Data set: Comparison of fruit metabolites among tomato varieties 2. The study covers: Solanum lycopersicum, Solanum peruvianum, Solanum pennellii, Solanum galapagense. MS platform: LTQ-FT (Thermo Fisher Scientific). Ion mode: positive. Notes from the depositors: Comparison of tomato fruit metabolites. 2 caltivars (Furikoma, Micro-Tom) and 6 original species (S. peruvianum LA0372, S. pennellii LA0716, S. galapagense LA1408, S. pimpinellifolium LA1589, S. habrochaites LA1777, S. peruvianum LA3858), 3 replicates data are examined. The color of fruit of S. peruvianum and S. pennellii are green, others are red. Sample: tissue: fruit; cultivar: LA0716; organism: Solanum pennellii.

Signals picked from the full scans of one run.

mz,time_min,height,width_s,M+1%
258.170,21.20,2.5e4,11,-
198.185,21.20,2.1e4,18,-
811.422,21.22,5.7e4,43,-
625.179,21.22,5.0e4,5,-
1359.653,21.22,3.1e4,14,66
798.468,21.25,6.6e4,9,37
1046.560,21.25,5.7e4,7,-
903.499,21.25,3.8e4,11,-
811.922,21.25,2.5e4,36,-
1052.571,21.25,1.8e4,12,-
239.212,21.25,1.8e4,16,-
680.831,21.25,1.3e4,7,-
457.157,21.28,1.7e5,9,17
576.381,21.28,1.2e5,7,27
870.489,21.28,6.5e4,7,-
525.287,21.28,5.8e4,9,56
435.747,21.28,5.4e4,7,-
738.446,21.28,5.3e4,7,-
414.338,21.28,5.1e4,7,-
457.150,21.28,2.1e4,12,-
224.186,21.28,1.8e4,33,-
782.471,21.28,1.5e4,12,-
485.167,21.31,2.2e4,7,-
266.233,21.34,2.7e4,7,-
505.127,21.37,8.6e4,9,-
444.224,21.37,8.2e4,9,-
427.192,21.37,5.9e4,7,-
306.170,21.37,1.6e4,12,-
810.437,21.37,1.3e4,20,-
935.487,21.40,2.8e4,7,-
525.198,21.40,1.8e4,9,-
380.033,21.43,9.6e4,53,-
377.042,21.43,5.0e4,22,-
609.271,21.43,4.7e4,38,-
1101.702,21.43,3.1e4,40,74
810.398,21.43,2.0e4,43,121
1048.501,21.43,1.8e4,11,-
524.771,21.46,8.0e4,17,44
142.098,21.46,7.0e4,15,-
379.039,21.46,5.1e4,13,-
